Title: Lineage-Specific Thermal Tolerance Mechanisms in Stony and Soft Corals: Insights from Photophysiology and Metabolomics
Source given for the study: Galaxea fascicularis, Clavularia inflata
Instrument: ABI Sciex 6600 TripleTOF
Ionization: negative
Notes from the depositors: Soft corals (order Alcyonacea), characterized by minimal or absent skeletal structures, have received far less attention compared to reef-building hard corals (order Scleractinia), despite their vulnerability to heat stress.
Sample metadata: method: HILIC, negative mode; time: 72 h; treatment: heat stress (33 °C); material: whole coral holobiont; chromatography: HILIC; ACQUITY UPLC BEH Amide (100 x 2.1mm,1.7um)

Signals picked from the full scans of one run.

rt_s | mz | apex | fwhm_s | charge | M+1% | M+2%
23 | 362.098 | 1.5e4 | 4 | - | - | -
23 | 109.003 | 1.5e4 | 3 | - | - | -
23 | 736.243 | 1.5e4 | 4 | - | - | -
23 | 685.343 | 1.5e4 | 3 | - | - | -
23 | 427.124 | 1.4e4 | 3 | - | - | -
23 | 308.089 | 1.4e4 | 3 | - | - | -
23 | 815.496 | 1.4e4 | 3 | - | - | -
23 | 343.101 | 1.4e4 | 3 | - | - | -
23 | 616.169 | 1.3e4 | 3 | - | - | -
23 | 424.124 | 1.3e4 | 2 | - | - | -
23 | 744.345 | 1.3e4 | 3 | - | - | -
23 | 429.140 | 1.3e4 | 4 | - | - | -
23 | 331.090 | 1.3e4 | 3 | - | - | -
23 | 474.149 | 1.2e4 | 4 | - | - | -
23 | 329.082 | 1.0e4 | 3 | - | - | -
23 | 291.044 | 1.0e4 | 3 | - | - | -
23 | 441.140 | 1.0e4 | 3 | - | - | -
23 | 188.046 | 9.7e3 | 3 | - | - | -
23 | 207.040 | 8.9e3 | 7 | - | - | -
23 | 490.143 | 8.6e3 | 6 | - | - | -
23 | 501.160 | 8.6e3 | 4 | - | - | -
23 | 502.140 | 8.1e3 | 3 | - | - | -
23 | 95.978 | 7.8e3 | 3 | - | - | -
23 | 752.237 | 7.7e3 | 3 | - | - | -
23 | 471.150 | 6.9e3 | 3 | - | - | -
23 | 320.074 | 6.9e3 | 3 | - | - | -
23 | 351.053 | 6.1e3 | 3 | - | - | -
24 | 295.091 | 4.6e4 | 5 | - | - | -
24 | 516.157 | 4.5e4 | 3 | - | - | -
24 | 207.068 | 4.3e4 | 6 | - | - | -
24 | 561.411 | 4.0e4 | 2 | - | - | -
24 | 367.103 | 3.9e4 | 4 | - | - | -
24 | 415.184 | 3.9e4 | 4 | 1 | 17 | -
24 | 390.127 | 3.7e4 | 4 | - | - | -
24 | 517.352 | 3.6e4 | 2 | - | - | -
24 | 491.123 | 3.1e4 | 3 | - | - | -
24 | 619.297 | 3.1e4 | 4 | 1 | 28 | -
24 | 601.208 | 3.1e4 | 3 | - | - | -
24 | 779.544 | 3.0e4 | 3 | - | - | -
24 | 191.044 | 3.0e4 | 3 | - | - | -
